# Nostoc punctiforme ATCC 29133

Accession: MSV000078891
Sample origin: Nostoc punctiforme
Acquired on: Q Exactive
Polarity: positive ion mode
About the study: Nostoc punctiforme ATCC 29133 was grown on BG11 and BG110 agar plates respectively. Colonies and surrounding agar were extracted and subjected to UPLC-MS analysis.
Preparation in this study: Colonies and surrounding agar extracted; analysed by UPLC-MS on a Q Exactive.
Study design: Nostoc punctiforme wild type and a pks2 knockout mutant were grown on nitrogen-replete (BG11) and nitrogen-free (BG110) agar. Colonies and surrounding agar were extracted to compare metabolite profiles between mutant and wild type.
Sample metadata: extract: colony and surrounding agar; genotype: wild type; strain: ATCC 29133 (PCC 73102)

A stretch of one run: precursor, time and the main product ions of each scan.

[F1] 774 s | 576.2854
308.1245 <5> / 416.2161 <12> / 416.7179 <5> / 430.2138 <13> / 430.7155 <6> / 441.2057 <5> / 497.7480 <11> / 498.2489 <7> / 545.2624 <5> / 552.2746 <6> / 552.7759 <4> / 561.2792 <15> / 561.7811 <10> / 562.2820 <4> / 567.2794 <16> / 567.7797 <14> / 568.2805 <6> / 576.2847 <100>

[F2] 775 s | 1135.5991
279.1413 <8> / 293.1459 <4> / 307.1362 <12> / 315.1308 <6> / 412.1451 <6> / 442.2044 <15> / 443.2059 <3> / 529.2984 <9> / 541.2964 <3> / 559.3081 <61> / 560.3103 <17> / 582.2507 <3> / 599.2773 <100> / 600.2799 <25>

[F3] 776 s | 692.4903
69.0513 <4> / 80.9620 <4> / 107.9668 <37> / 184.0735 <7> / 350.8898 <7> / 443.0442 <6> / 444.0484 <6> / 472.6871 <6> / 544.3291 <5> / 617.1051 <5> / 692.4940 <100>

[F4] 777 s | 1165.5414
295.1050 <11> / 313.1167 <12> / 335.0901 <32> / 339.0966 <16> / 358.1068 <8> / 414.0955 <32> / 419.1944 <9> / 432.1056 <41> / 455.1208 <10> / 531.2836 <39> / 532.2842 <11> / 573.2332 <7> / 583.2177 <8> / 584.2025 <23> / 601.2269 <100> / 602.2307 <28> / 610.1804 <13> / 627.2063 <20>

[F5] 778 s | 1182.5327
295.1065 <8> / 313.1165 <13> / 335.0898 <31> / 339.0971 <14> / 358.1042 <9> / 414.0950 <36> / 419.1953 <11> / 432.1060 <44> / 455.1224 <11> / 531.2838 <49> / 532.2869 <11> / 573.2308 <8> / 583.2173 <9> / 584.2015 <27> / 601.2275 <100> / 602.2300 <28> / 610.1808 <14> / 627.2060 <27>

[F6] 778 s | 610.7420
107.9668 <13> / 239.0936 <5> / 355.0685 <22> / 356.0709 <9> / 414.0973 <6> / 432.1070 <10> / 472.6893 <100> / 473.1909 <60> / 473.6902 <14> / 519.2812 <6> / 531.2844 <14> / 532.2856 <5> / 560.2716 <15> / 560.7731 <16> / 561.2707 <5> / 579.2447 <55> / 579.7465 <34> / 580.2459 <13>

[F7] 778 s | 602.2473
107.9669 <6> / 385.6743 <4> / 414.0956 <9> / 432.1062 <10> / 460.0325 <7> / 472.6893 <100> / 473.1909 <49> / 473.6917 <19> / 474.1942 <4> / 478.0431 <5> / 485.6801 <5> / 531.2833 <13> / 532.2864 <4> / 542.1769 <6> / 560.2711 <6> / 579.2444 <34> / 579.7456 <25> / 580.2470 <11>

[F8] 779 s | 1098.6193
267.1695 <57> / 336.1894 <30> / 364.2213 <56> / 420.2225 <22> / 433.2425 <50> / 448.2164 <36> / 451.2531 <31> / 519.3164 <68> / 560.2713 <32> / 634.3763 <24> / 812.4069 <21> / 829.4366 <23> / 863.4274 <47> / 864.4292 <28> / 880.4533 <66> / 881.4420 <50> / 898.4636 <100> / 899.4684 <47>

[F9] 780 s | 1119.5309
295.1061 <13> / 313.1156 <22> / 335.0895 <46> / 339.0962 <19> / 358.1045 <11> / 414.0953 <49> / 419.1943 <15> / 432.1054 <56> / 455.1210 <16> / 531.2828 <44> / 532.2868 <14> / 557.2650 <10> / 583.2114 <11> / 584.2008 <26> / 601.2261 <100> / 602.2303 <27> / 610.1813 <12> / 627.2070 <20>

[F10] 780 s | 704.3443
336.2271 <4> / 421.2061 <4> / 472.6862 <4> / 488.7423 <6> / 489.2417 <5> / 511.7456 <10> / 512.2458 <4> / 519.3187 <4> / 551.7649 <3> / 560.2714 <100> / 560.7726 <71> / 561.2736 <29> / 561.7750 <6> / 579.2444 <4> / 598.2185 <6> / 598.7192 <3> / 601.2271 <17> / 602.2349 <5>

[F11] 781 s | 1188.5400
263.1723 <7> / 332.1924 <3> / 348.0455 <5> / 358.2090 <7> / 436.0774 <25> / 454.0882 <26> / 455.0899 <6> / 488.2113 <9> / 515.3177 <34> / 516.3216 <10> / 531.2837 <23> / 532.2869 <8> / 541.2999 <100> / 542.3042 <23> / 553.2679 <13> / 585.2626 <54> / 586.2672 <16> / 601.2261 <9>

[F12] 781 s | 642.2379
107.9666 <4> / 385.6719 <4> / 414.0937 <8> / 432.1071 <8> / 472.6895 <100> / 473.1908 <63> / 473.6923 <23> / 474.1953 <7> / 485.6778 <7> / 531.2841 <13> / 560.2709 <6> / 579.2444 <98> / 579.7463 <64> / 580.2478 <31> / 580.7495 <12> / 581.2480 <4> / 627.2032 <4> / 640.4624 <6>

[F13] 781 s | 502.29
102.0914 <13> / 107.9668 <21> / 120.9660 <7> / 164.0075 <5> / 232.9272 <26> / 250.9378 <19> / 255.9427 <7> / 339.2888 <8> / 340.3218 <11> / 350.8906 <10> / 427.2217 <6> / 441.2363 <19> / 442.2366 <5> / 445.2302 <24> / 446.2371 <7> / 459.2461 <100> / 460.2498 <24> / 502.2870 <10>

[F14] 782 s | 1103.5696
279.1416 <4> / 307.1356 <6> / 325.1465 <4> / 358.2087 <12> / 442.2040 <6> / 488.2095 <12> / 489.2127 <3> / 515.3189 <3> / 541.2975 <100> / 542.3004 <27> / 585.2618 <47> / 586.2650 <12>

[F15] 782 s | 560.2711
336.2266 <22> / 337.2289 <5> / 364.2221 <11> / 407.2107 <9> / 421.2082 <16> / 421.7073 <10> / 430.2138 <10> / 488.7426 <29> / 489.2440 <16> / 489.7453 <4> / 511.7451 <24> / 512.2470 <14> / 512.7488 <5> / 519.3161 <11> / 551.2667 <6> / 551.7614 <8> / 552.2618 <5> / 560.2714 <100>

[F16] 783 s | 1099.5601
84.0812 <25> / 209.0908 <23> / 267.1692 <37> / 336.1897 <48> / 364.2224 <36> / 433.2418 <43> / 448.2174 <36> / 451.2537 <34> / 519.3163 <44> / 560.2720 <100> / 560.7765 <35> / 601.2256 <21> / 863.4161 <29> / 880.4520 <55> / 881.4464 <42> / 898.4649 <50> / 899.4619 <32> / 944.4619 <25>

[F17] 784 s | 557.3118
86.0967 <16> / 107.9668 <14> / 130.0859 <66> / 136.0753 <15> / 156.1377 <20> / 184.1328 <17> / 267.1693 <18> / 313.2742 <10> / 362.8849 <15> / 380.8936 <12> / 448.2182 <12> / 453.3596 <6> / 474.8311 <7> / 475.2115 <8> / 492.8413 <6> / 514.3384 <6> / 516.3545 <100> / 517.3586 <36>

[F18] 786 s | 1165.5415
313.1162 <15> / 335.0898 <31> / 339.0957 <16> / 414.0948 <34> / 419.1951 <11> / 432.1053 <36> / 455.1210 <14> / 458.1661 <5> / 531.2833 <48> / 532.2851 <10> / 583.2151 <11> / 584.2020 <25> / 601.2274 <100> / 602.2309 <34> / 609.1992 <6> / 610.1794 <13> / 627.2073 <17> / 628.2062 <5>

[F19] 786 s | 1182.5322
92.0391 <17> / 313.1164 <8> / 321.0856 <5> / 335.0901 <22> / 339.0983 <10> / 414.0946 <56> / 419.1959 <6> / 432.1033 <52> / 455.1185 <8> / 531.2844 <40> / 532.2863 <9> / 573.2288 <6> / 583.2130 <7> / 584.2012 <34> / 601.2263 <100> / 602.2293 <29> / 610.1848 <8> / 627.2048 <36>

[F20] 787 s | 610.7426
92.0389 <11> / 107.9668 <37> / 239.0932 <17> / 288.9204 <12> / 299.0602 <14> / 355.0684 <69> / 356.0704 <20> / 357.0663 <15> / 373.0798 <13> / 432.1053 <11> / 436.6596 <11> / 472.6900 <100> / 473.1897 <43> / 473.6923 <13> / 524.2676 <18> / 560.2683 <15> / 579.2465 <55> / 579.7456 <37>

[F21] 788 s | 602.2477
107.9670 <34> / 432.1067 <10> / 437.3955 <14> / 452.8199 <11> / 471.8176 <14> / 472.6897 <100> / 473.1915 <59> / 473.6921 <23> / 488.8019 <10> / 489.8283 <4> / 528.7977 <9> / 531.2811 <14> / 532.2842 <4> / 542.1785 <32> / 560.2698 <10> / 579.2455 <44> / 579.7475 <30> / 580.2476 <9>

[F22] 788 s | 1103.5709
307.1367 <5> / 325.1454 <4> / 336.2278 <3> / 358.2084 <10> / 386.2013 <3> / 442.2046 <7> / 488.2103 <12> / 515.3169 <4> / 541.2976 <100> / 542.3004 <26> / 585.2619 <41> / 586.2650 <11>

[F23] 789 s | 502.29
102.0913 <7> / 107.9668 <23> / 120.9658 <8> / 164.0071 <5> / 232.9270 <24> / 250.9379 <19> / 339.2868 <7> / 340.3201 <5> / 350.8906 <10> / 388.8417 <5> / 427.2220 <7> / 441.2351 <18> / 442.2393 <5> / 445.2310 <26> / 446.2361 <6> / 459.2461 <100> / 460.2492 <28> / 502.2867 <11>

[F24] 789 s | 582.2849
107.9669 <4> / 422.2155 <4> / 436.2136 <7> / 466.8217 <7> / 475.2106 <21> / 476.2179 <5> / 503.7450 <5> / 504.2487 <4> / 518.2513 <4> / 558.2711 <5> / 560.2711 <8> / 560.7754 <8> / 567.2784 <13> / 567.7783 <12> / 568.2783 <4> / 573.2784 <9> / 573.7806 <6> / 582.2834 <100>

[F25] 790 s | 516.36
104.1071 <27> / 107.9668 <100> / 353.1255 <7> / 356.9091 <6> / 402.8476 <8> / 405.1606 <7> / 428.1738 <6> / 428.8369 <23> / 429.8391 <8> / 430.8372 <6> / 446.8495 <17> / 447.8478 <7> / 451.8542 <6> / 452.8192 <13> / 457.2344 <27> / 458.2336 <6> / 475.2115 <57> / 476.2149 <17>

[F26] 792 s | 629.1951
92.0459 <9> / 107.9668 <68> / 288.9211 <8> / 472.6881 <6> / 503.3552 <5> / 520.7783 <5> / 537.3190 <28> / 555.3210 <21> / 583.3142 <5> / 629.1931 <100>

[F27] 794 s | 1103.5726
307.1353 <5> / 325.1460 <4> / 358.2086 <12> / 488.2084 <10> / 541.2977 <100> / 542.3012 <24> / 585.2629 <36> / 586.2589 <11>

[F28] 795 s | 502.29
90.9769 <5> / 107.9668 <28> / 120.9657 <7> / 232.9273 <27> / 250.9375 <20> / 255.9424 <6> / 273.9523 <5> / 282.9046 <5> / 339.2884 <10> / 350.8904 <11> / 427.2202 <5> / 441.2350 <17> / 442.2398 <6> / 445.2309 <26> / 446.2341 <5> / 459.2462 <100> / 460.2496 <26> / 502.2879 <8>

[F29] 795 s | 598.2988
107.9669 <19> / 422.2167 <7> / 429.8512 <6> / 436.2139 <12> / 447.2065 <8> / 483.8122 <22> / 501.8174 <7> / 503.7457 <10> / 567.2785 <14> / 567.7794 <9> / 573.2776 <17> / 573.7814 <12> / 574.2800 <7> / 582.2847 <100> / 582.7866 <84> / 583.2897 <26> / 583.7900 <12> / 598.3011 <22>

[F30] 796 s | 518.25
102.0914 <5> / 104.1071 <13> / 107.9669 <100> / 167.0548 <7> / 267.9278 <39> / 285.9381 <10> / 290.9434 <8> / 299.0609 <14> / 368.3509 <6> / 387.8649 <4> / 392.8615 <8> / 402.8488 <4> / 404.8492 <8> / 431.8666 <3> / 449.8771 <3> / 457.2300 <9> / 475.2103 <20> / 476.2128 <9>

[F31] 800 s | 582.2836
107.9668 <9> / 421.8418 <8> / 427.7077 <10> / 437.3949 <10> / 461.1945 <11> / 466.8207 <23> / 475.2114 <66> / 476.2166 <16> / 492.8181 <10> / 494.7436 <19> / 495.2458 <9> / 498.2281 <9> / 517.7441 <10> / 518.2493 <19> / 566.2709 <71> / 566.7725 <54> / 567.2767 <22> / 582.2808 <100>

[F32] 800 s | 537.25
90.9767 <3> / 92.0474 <3> / 107.9669 <19> / 167.0547 <7> / 282.9048 <10> / 285.2426 <2> / 298.9131 <2> / 299.0611 <22> / 300.0604 <3> / 300.9142 <8> / 302.9279 <3> / 415.0380 <2> / 421.8405 <6> / 428.8475 <2> / 439.3432 <6> / 479.3344 <3> / 497.3498 <8> / 537.2498 <100>

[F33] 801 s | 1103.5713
87.9950 <3> / 107.9668 <4> / 118.0812 <3> / 278.3407 <4> / 293.1442 <4> / 343.0880 <4> / 358.2092 <8> / 424.1313 <4> / 442.1997 <4> / 541.2984 <100> / 542.3043 <22> / 585.2613 <32> / 586.2572 <5>

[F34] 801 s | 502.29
107.9668 <24> / 120.9661 <10> / 164.0076 <5> / 195.0025 <4> / 232.9273 <22> / 250.9379 <16> / 255.9430 <5> / 339.2871 <8> / 350.8910 <10> / 392.8583 <4> / 427.2220 <5> / 441.2354 <15> / 442.2385 <5> / 445.2307 <23> / 446.2350 <6> / 459.2464 <100> / 460.2498 <28> / 502.2898 <9>

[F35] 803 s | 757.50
92.0394 <18> / 107.9666 <5> / 195.0023 <100> / 563.5020 <10>

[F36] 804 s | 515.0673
104.1069 <10> / 232.9399 <8> / 250.9502 <8> / 276.9286 <13> / 294.9392 <10> / 312.9195 <9> / 338.8992 <41> / 356.9095 <100> / 361.9141 <11> / 379.9257 <21> / 389.0534 <30> / 407.0641 <46> / 412.0699 <9> / 430.0830 <7> / 451.0244 <13> / 457.2346 <13> / 469.0343 <30> / 475.2104 <16>

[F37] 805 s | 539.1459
87.0444 <15> / 107.9670 <13> / 219.0530 <19> / 272.9572 <15> / 298.9108 <34> / 321.9264 <11> / 340.9337 <9> / 361.9078 <10> / 385.0828 <19> / 429.1789 <12> / 451.3419 <10> / 453.3592 <11> / 456.0196 <18> / 457.1729 <11> / 474.0305 <18> / 499.3649 <100> / 537.2507 <35> / 539.1468 <25>

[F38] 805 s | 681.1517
107.9666 <47> / 232.9394 <10> / 250.9504 <9> / 286.9507 <19> / 355.0764 <43> / 368.9213 <100> / 389.0531 <11> / 394.8994 <42> / 407.0636 <27> / 412.9108 <66> / 438.8894 <37> / 443.0638 <7> / 456.9032 <62> / 525.0361 <12> / 551.0146 <12> / 569.0267 <71> / 570.0262 <8> / 681.1486 <28>

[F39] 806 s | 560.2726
107.9668 <32> / 288.9203 <13> / 336.2275 <19> / 364.2221 <11> / 421.2086 <10> / 421.7059 <18> / 456.0207 <11> / 473.0269 <13> / 474.0288 <17> / 475.2100 <17> / 488.7437 <22> / 489.2421 <16> / 511.7415 <18> / 512.2439 <13> / 517.3591 <27> / 519.3130 <10> / 551.7646 <10> / 560.2700 <100>

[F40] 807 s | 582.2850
360.8809 <80> / 378.8913 <74> / 383.8967 <22> / 401.9084 <16> / 456.0201 <26> / 474.0305 <28> / 475.2115 <31> / 494.7419 <27> / 495.2424 <17> / 500.9996 <24> / 517.7432 <20> / 518.2466 <18> / 519.0110 <76> / 542.0280 <21> / 566.2714 <100> / 566.7726 <75> / 567.2738 <33> / 582.2812 <67>

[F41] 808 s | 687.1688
242.9536 <14> / 355.0781 <100> / 356.0817 <14>

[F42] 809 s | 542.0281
86.0967 <17> / 107.9668 <20> / 156.1377 <10> / 160.0596 <5> / 250.9372 <8> / 298.9128 <15> / 340.9313 <13> / 360.8800 <16> / 378.8905 <19> / 425.3275 <8> / 451.3423 <9> / 453.3590 <8> / 454.3611 <9> / 456.0207 <9> / 474.0315 <5> / 499.3651 <100> / 500.3680 <47> / 501.3697 <14>

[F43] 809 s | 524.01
104.1070 <26> / 107.9669 <12> / 184.0726 <58> / 191.0581 <21> / 245.0690 <12> / 289.0590 <12> / 298.9106 <19> / 327.0405 <34> / 353.0188 <9> / 353.3015 <12> / 371.0298 <21> / 377.0605 <53> / 401.1829 <64> / 402.1864 <12> / 439.0303 <19> / 463.2184 <16> / 483.1549 <100> / 484.1583 <23>

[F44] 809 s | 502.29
107.9669 <23> / 120.9658 <7> / 164.0078 <4> / 232.9267 <21> / 250.9374 <15> / 255.9427 <6> / 339.2870 <10> / 350.8908 <10> / 377.0599 <32> / 378.0625 <4> / 427.2197 <7> / 441.2359 <18> / 442.2388 <5> / 445.2305 <25> / 446.2332 <5> / 459.2463 <100> / 460.2501 <29> / 502.2883 <12>

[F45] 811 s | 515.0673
104.1070 <11> / 232.9404 <8> / 250.9501 <9> / 276.9282 <9> / 294.9395 <12> / 312.9200 <9> / 338.8994 <47> / 356.9096 <100> / 361.9144 <10> / 379.9254 <20> / 389.0536 <31> / 407.0642 <48> / 412.0692 <13> / 428.8392 <9> / 451.0235 <13> / 457.2343 <12> / 469.0340 <30> / 475.2103 <16>

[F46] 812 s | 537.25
107.9670 <18> / 167.0550 <7> / 280.8994 <6> / 282.9041 <9> / 298.9109 <29> / 299.0602 <24> / 300.0604 <5> / 316.9215 <5> / 321.9275 <9> / 361.9076 <10> / 385.0827 <7> / 421.8392 <5> / 439.3448 <6> / 456.0219 <17> / 457.1744 <8> / 474.0314 <15> / 497.3470 <8> / 537.2501 <100>

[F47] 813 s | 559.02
57.0705 <4> / 107.9669 <25> / 267.9274 <12> / 288.9214 <4> / 313.2717 <12> / 314.2764 <5> / 336.2264 <11> / 346.0235 <4> / 356.9098 <5> / 378.8886 <6> / 421.2057 <5> / 471.0328 <5> / 475.2111 <13> / 488.7438 <5> / 511.7444 <4> / 516.3549 <100> / 517.3589 <40> / 518.3636 <6>

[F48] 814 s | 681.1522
92.0397 <16> / 107.9669 <100> / 178.8011 <8> / 184.0726 <8> / 338.4141 <8> / 368.9231 <10> / 377.0594 <11> / 569.0200 <8>

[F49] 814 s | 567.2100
70.0657 <22> / 107.9668 <100> / 228.9682 <23> / 257.1043 <20> / 275.1152 <60> / 385.0829 <20> / 411.0987 <66> / 413.1921 <29> / 413.6925 <20> / 427.1895 <28> / 437.3948 <70> / 455.0874 <12> / 485.2412 <66> / 486.2434 <34> / 494.7274 <29> / 505.1389 <28> / 521.3468 <40> / 567.2114 <56>

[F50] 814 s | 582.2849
107.9668 <10> / 360.8811 <21> / 378.8924 <22> / 427.2096 <14> / 466.8227 <12> / 475.2104 <34> / 494.7418 <24> / 495.2433 <12> / 510.7559 <15> / 517.7433 <24> / 518.2501 <20> / 519.0125 <21> / 557.7626 <11> / 566.2719 <100> / 566.7729 <64> / 567.2739 <26> / 567.7764 <11> / 582.2812 <68>

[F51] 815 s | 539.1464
107.9670 <12> / 282.9040 <5> / 298.9110 <14> / 300.9130 <7> / 320.1001 <8> / 338.1104 <5> / 385.0826 <6> / 407.3175 <6> / 423.3121 <5> / 425.3278 <6> / 439.3427 <7> / 451.3436 <10> / 453.3615 <12> / 456.0203 <5> / 471.3687 <7> / 499.3652 <100> / 537.2496 <37> / 539.1461 <5>

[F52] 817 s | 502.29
107.9667 <27> / 120.9659 <6> / 164.0073 <5> / 232.9274 <22> / 250.9376 <18> / 255.9434 <4> / 282.9033 <5> / 339.2875 <8> / 350.8911 <10> / 377.0607 <7> / 427.2200 <5> / 441.2350 <15> / 442.2370 <6> / 445.2304 <23> / 446.2337 <7> / 459.2459 <100> / 460.2499 <25> / 502.2892 <10>

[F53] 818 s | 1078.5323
336.1920 <15> / 376.1861 <13> / 445.2443 <19> / 448.2157 <12> / 456.0567 <12> / 503.2830 <22> / 541.6785 <12> / 546.2549 <76> / 546.7576 <18> / 552.2584 <75> / 552.7618 <27> / 553.2561 <13> / 601.2240 <100> / 602.2339 <52> / 627.2061 <24> / 841.4365 <16> / 910.4713 <21> / 1078.5353 <23>

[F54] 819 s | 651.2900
89.0598 <3> / 107.9667 <12> / 155.0098 <12> / 173.0209 <4> / 229.0463 <4> / 325.2350 <5> / 325.2719 <100> / 326.2753 <23> / 437.3946 <14> / 510.4216 <3>

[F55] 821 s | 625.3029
67.0004 <3> / 104.1067 <6> / 107.9667 <23> / 184.0725 <14> / 267.9975 <3> / 299.2566 <4> / 386.2204 <3> / 613.3572 <3> / 625.3005 <100>

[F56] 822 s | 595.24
73.8856 <5> / 90.9776 <5> / 91.0578 <8> / 92.0394 <18> / 99.0933 <5> / 104.1074 <30> / 107.9670 <100> / 180.2056 <6> / 282.9041 <7> / 288.9212 <32> / 355.0692 <10> / 380.8954 <6> / 455.3738 <13> / 550.4272 <7> / 552.2675 <6>

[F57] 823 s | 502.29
107.9668 <31> / 120.9661 <7> / 164.0076 <4> / 220.9342 <4> / 232.9272 <26> / 250.9377 <19> / 255.9427 <5> / 339.2876 <8> / 350.8891 <12> / 377.0609 <7> / 427.2215 <8> / 441.2353 <16> / 442.2415 <7> / 445.2306 <31> / 446.2352 <7> / 459.2462 <100> / 460.2495 <26> / 502.2882 <8>

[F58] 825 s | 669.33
107.9667 <13> / 358.1590 <6> / 380.8553 <6> / 437.3932 <10> / 448.9134 <6> / 454.6817 <5> / 563.0598 <6> / 669.3280 <100>

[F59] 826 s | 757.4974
107.9673 <10> / 195.0022 <100> / 563.5001 <11> / 564.5034 <3>

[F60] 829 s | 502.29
90.9769 <5> / 107.9668 <31> / 120.9659 <7> / 232.9270 <23> / 250.9373 <19> / 255.9431 <6> / 325.2717 <5> / 339.2868 <9> / 350.8920 <12> / 377.0596 <5> / 427.2208 <7> / 435.3774 <4> / 441.2365 <19> / 445.2314 <29> / 446.2345 <8> / 459.2462 <100> / 460.2510 <24> / 502.2903 <7>

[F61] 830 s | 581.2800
104.1071 <3> / 107.9670 <13> / 115.1374 <2> / 282.9023 <2> / 298.9127 <2> / 353.2652 <14> / 354.2664 <3> / 360.8795 <2> / 364.2239 <2> / 435.3788 <3> / 457.2020 <2> / 466.8192 <7> / 475.2115 <29> / 476.2146 <8> / 492.8113 <3> / 519.2554 <3> / 540.8217 <2> / 581.2751 <100>

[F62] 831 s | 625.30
104.1069 <6> / 107.9666 <21> / 267.2144 <3> / 288.9230 <3> / 299.2574 <4> / 350.8893 <3> / 409.8465 <3> / 454.0920 <3> / 525.3042 <3> / 552.9081 <3> / 625.3014 <100>

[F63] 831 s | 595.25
90.9772 <5> / 91.0574 <6> / 104.1069 <29> / 107.9668 <100> / 131.8793 <6> / 218.0045 <5> / 220.9346 <6> / 233.1175 <4> / 241.2127 <5> / 282.9024 <4> / 288.9201 <19> / 340.9205 <5> / 355.0697 <5> / 356.0685 <8> / 357.0693 <6> / 455.3697 <6> / 491.8046 <6> / 595.2508 <14>

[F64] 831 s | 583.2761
107.9668 <13> / 336.2261 <9> / 360.8803 <10> / 364.2211 <12> / 378.8902 <9> / 430.2130 <9> / 437.3945 <64> / 444.2097 <12> / 453.2156 <9> / 466.8200 <11> / 475.2137 <24> / 497.2063 <21> / 511.7447 <27> / 512.2449 <13> / 534.7448 <17> / 535.2476 <9> / 581.2759 <84> / 583.2765 <100>

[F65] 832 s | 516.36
102.0913 <17> / 104.1071 <20> / 107.9668 <100> / 356.9105 <10> / 368.3500 <15> / 402.8451 <6> / 405.1608 <7> / 407.0644 <9> / 428.8375 <13> / 446.8492 <8> / 448.8428 <5> / 451.0217 <5> / 452.8229 <5> / 457.2328 <18> / 469.0349 <9> / 475.2106 <22> / 476.2138 <7> / 516.3674 <6>

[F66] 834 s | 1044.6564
85.0223 <4> / 92.0464 <22> / 175.0712 <6> / 441.9867 <4> / 532.4787 <5> / 566.5602 <5> / 690.5214 <8> / 708.5372 <100> / 709.5388 <34> / 737.2493 <5> / 870.5898 <36> / 871.5911 <10> / 882.6015 <21>

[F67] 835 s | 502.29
107.9668 <40> / 120.9662 <11> / 232.9271 <25> / 250.9375 <19> / 255.9435 <5> / 339.2890 <9> / 346.1617 <5> / 350.8898 <10> / 377.0605 <5> / 427.2188 <7> / 435.3784 <5> / 441.2356 <18> / 442.2390 <5> / 445.2307 <29> / 446.2343 <8> / 459.2461 <100> / 460.2503 <28> / 502.2851 <8>

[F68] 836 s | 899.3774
293.0537 <19> / 311.0650 <9> / 321.0480 <47> / 381.0673 <6> / 423.0794 <73> / 424.0835 <7> / 437.0942 <16> / 455.1086 <43> / 456.1051 <8> / 525.1107 <6> / 529.2711 <5> / 599.1467 <28> / 600.1497 <7> / 617.1575 <100> / 618.1614 <37> / 622.7270 <4> / 853.3691 <52> / 854.3686 <24>

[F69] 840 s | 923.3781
107.9666 <6> / 293.0525 <16> / 311.0643 <10> / 321.0481 <41> / 363.0578 <3> / 423.0790 <63> / 424.0814 <9> / 437.0937 <13> / 455.1054 <43> / 456.1081 <4> / 509.1132 <4> / 553.2661 <4> / 599.1470 <23> / 617.1579 <100> / 618.1613 <30> / 837.3978 <4> / 877.3679 <32> / 878.3694 <14>

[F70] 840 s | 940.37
92.0393 <6> / 107.9668 <11> / 293.0527 <23> / 321.0468 <36> / 335.0633 <5> / 381.0695 <4> / 423.0790 <60> / 437.0933 <15> / 441.0897 <6> / 455.1058 <41> / 509.1166 <5> / 525.1090 <5> / 599.1458 <23> / 617.1585 <100> / 618.1616 <28> / 680.6463 <7> / 877.3669 <50> / 878.3730 <26>

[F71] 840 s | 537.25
92.0386 <3> / 107.9668 <18> / 167.0547 <8> / 282.9034 <7> / 284.9194 <2> / 285.2416 <3> / 299.0609 <21> / 300.0623 <6> / 300.9146 <3> / 358.1620 <3> / 415.0372 <2> / 421.3323 <3> / 421.8390 <6> / 439.3419 <8> / 451.3430 <3> / 479.3404 <8> / 497.3486 <14> / 537.2493 <100>

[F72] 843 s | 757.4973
107.9672 <6> / 195.0022 <100> / 563.5004 <12> / 673.3407 <6>

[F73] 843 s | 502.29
107.9669 <36> / 120.9658 <9> / 164.0078 <6> / 232.9270 <21> / 250.9376 <16> / 255.9427 <5> / 339.2882 <8> / 350.8907 <8> / 377.0612 <5> / 427.2228 <7> / 435.3778 <5> / 441.2359 <18> / 445.2299 <26> / 446.2344 <6> / 458.1593 <7> / 459.2462 <100> / 460.2497 <25> / 502.2867 <8>

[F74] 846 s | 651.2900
107.9667 <9> / 155.0098 <11> / 217.1946 <5> / 235.2045 <7> / 247.0557 <4> / 309.2392 <4> / 325.2721 <100> / 326.2757 <23> / 437.3948 <16> / 509.4175 <20> / 510.4219 <8>
